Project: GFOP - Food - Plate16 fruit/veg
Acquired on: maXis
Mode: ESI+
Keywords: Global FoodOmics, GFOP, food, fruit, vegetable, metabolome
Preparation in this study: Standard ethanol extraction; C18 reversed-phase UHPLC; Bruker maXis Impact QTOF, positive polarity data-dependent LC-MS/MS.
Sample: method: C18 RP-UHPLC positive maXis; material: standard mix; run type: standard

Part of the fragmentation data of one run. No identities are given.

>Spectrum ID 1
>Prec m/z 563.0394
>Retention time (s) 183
156.011	4
271.031	4
293.013	100
294.013	12
295.006	12
311.023	8
326.989	3
344.994	3
363.009	6
$$$$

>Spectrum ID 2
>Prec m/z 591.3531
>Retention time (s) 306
191.085	2
233.133	11
234.134	2
278.190	100
279.193	20
$$$$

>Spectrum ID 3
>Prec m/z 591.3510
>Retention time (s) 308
233.131	10
234.131	4
278.190	100
279.193	25
$$$$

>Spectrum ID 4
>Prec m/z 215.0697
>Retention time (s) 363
56.968	9
126.093	9
139.025	11
167.024	7
184.112	100
185.114	11
212.107	71
213.113	18
$$$$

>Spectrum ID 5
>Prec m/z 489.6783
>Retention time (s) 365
268.097	24
269.100	5
305.082	4
314.086	21
316.086	4
319.097	10
328.102	46
329.104	4
333.113	31
334.099	7
342.117	100
343.120	11
388.107	6
489.679	8
$$$$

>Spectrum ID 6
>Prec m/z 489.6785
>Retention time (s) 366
268.097	32
269.100	6
314.086	32
316.085	5
319.098	11
328.102	57
329.104	5
333.114	32
334.097	12
342.117	100
343.122	12
388.107	13
416.100	5
489.674	4
$$$$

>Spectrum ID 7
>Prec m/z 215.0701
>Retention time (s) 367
84.959	10
121.019	14
139.030	10
156.102	11
162.090	15
184.111	76
185.116	14
188.068	9
190.085	14
212.107	100
$$$$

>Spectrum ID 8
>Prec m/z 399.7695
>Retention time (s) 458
86.096	8
124.999	16
163.013	19
180.960	5
184.071	23
259.128	5
313.207	9
321.213	18
331.216	34
339.219	100
340.224	25
357.232	52
358.239	8
$$$$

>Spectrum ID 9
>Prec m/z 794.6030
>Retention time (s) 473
146.983	3
184.073	100
185.076	8
353.290	2
504.349	2
605.546	4
606.551	12
734.513	3
735.482	2
735.529	3
736.532	2
792.595	3
794.606	12
$$$$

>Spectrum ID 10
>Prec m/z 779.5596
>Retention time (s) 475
86.098	11
146.982	100
164.996	5
184.072	40
389.304	11
448.071	6
478.328	21
504.345	11
577.516	30
578.526	8
599.499	44
600.510	14
723.495	48
724.496	18
$$$$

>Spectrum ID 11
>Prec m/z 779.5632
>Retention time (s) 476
86.097	5
146.982	100
184.074	45
389.308	14
467.255	8
478.331	15
504.345	19
577.518	33
578.531	15
599.503	52
600.503	12
723.491	40
724.500	12
779.564	9
$$$$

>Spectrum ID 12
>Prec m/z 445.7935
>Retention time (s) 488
86.098	9
163.017	10
313.209	7
321.209	17
331.213	23
337.189	7
339.221	100
340.223	16
349.228	6
357.232	45
358.236	16
419.252	5
443.332	8
$$$$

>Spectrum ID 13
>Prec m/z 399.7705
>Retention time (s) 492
86.097	7
124.999	18
163.015	19
184.069	11
283.263	6
295.198	8
313.207	11
321.210	16
331.215	34
332.218	11
339.221	100
340.223	23
357.232	48
358.232	8
$$$$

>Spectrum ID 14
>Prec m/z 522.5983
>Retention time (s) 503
124.999	5
184.075	37
339.219	12
357.229	8
478.340	7
479.324	5
504.349	5
522.597	100
$$$$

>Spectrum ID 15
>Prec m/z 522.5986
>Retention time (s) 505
184.074	38
337.201	5
339.219	14
357.228	7
478.328	11
479.329	4
504.343	5
522.597	100
$$$$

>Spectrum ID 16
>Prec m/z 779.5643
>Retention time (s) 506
146.982	100
164.991	7
184.073	54
389.305	14
478.328	12
504.344	13
577.517	35
578.526	14
599.501	61
600.504	20
719.498	7
723.494	84
724.499	25
779.567	7
$$$$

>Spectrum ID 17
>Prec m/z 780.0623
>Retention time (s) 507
86.097	8
146.981	100
164.993	9
184.074	62
389.307	13
467.248	5
478.330	12
504.343	13
577.519	42
578.524	13
599.502	71
600.504	22
723.495	78
724.500	25
$$$$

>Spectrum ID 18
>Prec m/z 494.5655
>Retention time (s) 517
339.219	6
419.273	4
478.330	13
479.338	5
494.564	100
$$$$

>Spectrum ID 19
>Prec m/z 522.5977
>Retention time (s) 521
184.072	18
339.219	4
357.234	3
358.239	2
478.326	3
479.329	3
520.576	2
522.597	100
$$$$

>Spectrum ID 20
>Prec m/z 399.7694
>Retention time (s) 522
124.998	7
163.017	20
184.071	14
198.963	7
313.209	12
321.207	16
322.211	5
331.216	38
332.214	6
337.204	5
339.220	100
340.225	25
357.233	38
358.235	7
$$$$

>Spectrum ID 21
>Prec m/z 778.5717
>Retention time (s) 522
86.096	8
146.981	100
184.073	66
185.078	8
389.307	14
467.254	7
478.329	7
504.344	14
577.520	35
578.522	13
599.503	67
600.504	18
723.494	84
724.498	18
$$$$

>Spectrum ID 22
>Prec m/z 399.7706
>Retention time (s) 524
86.098	11
125.000	9
163.014	15
180.960	6
184.075	11
216.977	8
240.104	6
313.206	12
321.219	8
331.213	23
337.199	6
339.220	100
340.221	22
357.233	43
$$$$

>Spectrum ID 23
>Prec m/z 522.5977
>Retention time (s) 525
184.073	23
185.075	3
339.220	3
478.325	7
522.598	100
$$$$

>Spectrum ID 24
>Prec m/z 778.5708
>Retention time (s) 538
86.098	9
146.982	100
164.992	8
184.073	66
185.077	7
389.304	16
577.519	46
578.522	10
599.502	77
600.501	16
719.495	10
723.494	81
724.500	20
778.571	13
$$$$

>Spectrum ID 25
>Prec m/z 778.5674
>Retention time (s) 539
86.098	10
146.982	100
164.991	7
184.073	63
185.076	6
389.305	19
577.520	43
578.520	9
599.501	61
600.503	25
719.498	17
723.495	85
724.500	25
778.573	9
$$$$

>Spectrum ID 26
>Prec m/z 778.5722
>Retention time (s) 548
86.097	8
146.981	100
164.991	10
184.073	75
389.306	20
467.253	7
577.521	45
578.522	13
599.502	67
600.508	19
719.499	11
723.493	85
724.496	24
778.572	10
$$$$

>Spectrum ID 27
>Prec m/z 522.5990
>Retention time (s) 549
184.074	11
270.313	3
339.221	1
478.329	2
520.586	3
522.598	100
$$$$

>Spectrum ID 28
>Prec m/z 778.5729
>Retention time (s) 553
86.097	6
146.981	100
164.992	6
184.072	66
389.305	17
577.520	38
578.521	10
599.502	59
600.506	13
719.499	13
720.504	8
723.494	70
724.500	18
778.573	12
$$$$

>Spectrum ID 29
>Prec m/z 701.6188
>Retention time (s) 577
184.072	87
339.280	7
355.299	7
384.329	100
385.330	25
386.333	7
401.351	39
402.356	10
563.541	8
665.595	38
666.610	20
698.468	5
699.485	6
$$$$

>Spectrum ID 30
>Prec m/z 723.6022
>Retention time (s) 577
124.998	3
184.073	100
185.078	9
186.081	3
337.274	10
339.291	3
392.286	3
579.540	12
580.538	5
581.549	3
720.592	9
721.582	5
723.600	63
$$$$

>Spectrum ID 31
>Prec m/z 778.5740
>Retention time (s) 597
86.097	5
146.981	34
184.073	100
185.077	9
389.303	11
577.521	13
578.525	5
591.536	5
599.500	21
719.499	9
721.514	5
723.492	29
724.497	6
778.576	7
$$$$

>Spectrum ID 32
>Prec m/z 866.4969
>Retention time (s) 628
184.074	8
303.983	7
305.980	100
306.981	19
307.986	4
322.012	3
603.539	5
604.537	2
605.550	5
628.280	4
629.271	3
808.576	3
864.505	4
866.499	53
$$$$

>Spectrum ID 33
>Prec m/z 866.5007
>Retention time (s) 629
104.108	4
184.073	6
246.907	4
289.989	3
303.987	5
305.981	100
306.980	20
307.983	5
603.542	6
605.553	5
628.264	4
808.574	3
864.497	5
866.497	58
$$$$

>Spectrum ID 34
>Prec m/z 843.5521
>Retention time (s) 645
184.074	11
268.003	23
269.007	5
279.266	6
283.999	14
294.017	5
322.014	32
323.017	6
475.274	6
533.332	5
586.261	6
591.376	7
604.268	8
843.553	100
$$$$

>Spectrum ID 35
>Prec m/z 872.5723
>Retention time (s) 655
200.121	5
305.978	4
306.987	3
307.984	5
417.249	4
475.289	5
533.332	4
591.383	3
649.417	5
707.458	5
869.496	5
869.720	6
870.602	4
872.575	100
$$$$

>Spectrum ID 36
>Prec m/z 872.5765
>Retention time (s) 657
184.071	4
200.121	4
307.986	6
417.244	4
533.325	9
591.371	5
649.409	5
707.450	6
849.584	3
869.699	3
870.099	4
870.627	4
870.726	6
872.573	100
$$$$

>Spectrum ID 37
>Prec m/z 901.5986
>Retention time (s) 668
157.124	4
206.143	3
417.247	5
475.285	5
533.332	5
591.361	6
707.460	5
707.500	8
708.464	3
766.580	8
767.585	3
899.640	3
899.757	3
901.596	100
$$$$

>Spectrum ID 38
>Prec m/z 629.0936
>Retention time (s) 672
380.244	6
438.282	7
621.423	8
629.095	100
$$$$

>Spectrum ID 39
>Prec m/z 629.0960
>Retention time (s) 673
389.252	5
629.093	100
$$$$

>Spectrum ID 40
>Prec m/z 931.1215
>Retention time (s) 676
87.046	4
200.120	5
475.285	5
649.404	5
707.499	9
708.459	5
708.507	5
765.508	6
766.572	22
767.577	10
928.134	4
928.640	5
929.146	4
931.120	100
$$$$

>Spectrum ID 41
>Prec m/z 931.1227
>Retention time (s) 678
87.047	3
99.079	5
157.126	3
200.121	4
475.289	4
649.420	4
707.487	9
708.509	3
765.494	5
766.575	23
767.567	7
823.534	3
928.143	4
931.118	100
$$$$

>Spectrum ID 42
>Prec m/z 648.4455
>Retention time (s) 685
337.105	5
632.096	5
645.486	5
648.441	100
$$$$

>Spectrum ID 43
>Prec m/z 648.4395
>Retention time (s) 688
264.270	11
337.105	5
467.311	5
496.336	4
563.372	5
591.378	4
632.429	4
632.762	4
648.440	100
$$$$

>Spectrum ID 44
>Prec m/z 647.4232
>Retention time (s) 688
342.216	8
409.264	8
423.261	8
487.332	8
632.082	8
632.426	10
647.422	100
$$$$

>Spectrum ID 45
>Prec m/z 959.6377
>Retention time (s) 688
87.043	4
171.099	3
200.121	4
475.285	4
533.338	3
591.342	3
649.419	4
707.453	5
708.462	4
765.500	4
881.589	3
957.175	4
957.661	9
959.642	100
$$$$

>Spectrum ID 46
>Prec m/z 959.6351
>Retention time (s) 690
87.045	3
99.078	5
200.121	4
475.291	6
533.330	5
649.416	3
707.454	6
708.456	3
765.496	5
881.573	4
957.169	8
957.664	7
959.638	100
$$$$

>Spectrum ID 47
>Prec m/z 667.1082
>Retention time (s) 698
452.784	5
475.286	7
651.758	6
667.104	100
$$$$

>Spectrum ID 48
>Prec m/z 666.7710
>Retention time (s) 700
452.289	7
475.296	5
505.335	5
591.375	6
651.450	9
651.771	8
652.101	5
663.461	6
666.770	100
$$$$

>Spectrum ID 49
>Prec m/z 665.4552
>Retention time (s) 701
394.251	55
417.246	42
438.292	51
475.292	100
533.331	39
568.378	40
649.419	52
651.438	48
651.770	42
652.104	45
$$$$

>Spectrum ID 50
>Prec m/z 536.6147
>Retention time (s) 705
270.311	4
282.278	6
534.563	11
534.603	8
536.614	100
$$$$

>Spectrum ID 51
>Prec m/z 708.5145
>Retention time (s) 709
439.204	15
495.268	74
496.267	17
497.277	7
551.330	100
552.332	43
607.319	9
607.392	90
608.397	47
609.397	15
663.457	95
664.458	34
665.465	7
706.133	8
$$$$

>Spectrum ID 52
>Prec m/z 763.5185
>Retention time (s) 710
86.095	6
101.071	65
135.118	3
146.982	59
164.994	7
184.074	56
279.268	14
561.523	18
562.531	4
583.506	6
707.501	100
708.504	33
709.505	6
760.584	6
$$$$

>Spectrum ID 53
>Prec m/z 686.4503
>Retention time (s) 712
417.247	4
475.291	4
481.306	4
533.338	4
539.354	3
649.411	3
670.784	7
671.112	5
683.442	3
686.448	100
$$$$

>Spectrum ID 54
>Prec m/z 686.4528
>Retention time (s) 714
359.207	3
365.228	3
394.254	4
417.246	3
423.273	4
452.284	4
452.788	3
475.295	3
533.333	6
588.385	3
649.424	4
671.118	5
683.432	4
686.451	100
$$$$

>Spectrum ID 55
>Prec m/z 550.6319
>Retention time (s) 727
270.312	4
547.597	4
548.600	7
550.630	100
$$$$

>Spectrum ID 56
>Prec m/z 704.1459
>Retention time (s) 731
423.266	85
452.294	47
475.286	43
533.333	41
539.346	46
568.362	53
690.129	100
690.472	86
$$$$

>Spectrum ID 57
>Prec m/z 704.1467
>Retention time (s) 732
87.043	99
200.121	84
394.235	93
452.787	84
481.306	96
533.336	100
690.466	91
690.802	78
$$$$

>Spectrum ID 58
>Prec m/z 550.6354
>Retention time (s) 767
548.581	9
550.629	100
$$$$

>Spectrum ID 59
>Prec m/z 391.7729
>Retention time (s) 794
86.097	15
104.107	7
162.949	7
180.956	10
184.074	7
198.964	9
216.977	8
258.044	5
321.210	12
325.204	6
339.222	100
340.224	19
357.229	50
358.235	17
$$$$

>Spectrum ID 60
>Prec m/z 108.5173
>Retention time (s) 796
57.938	17
72.936	33
87.004	27
90.948	60
92.951	10
96.010	47
97.010	17
99.949	100
102.958	14
106.015	29
$$$$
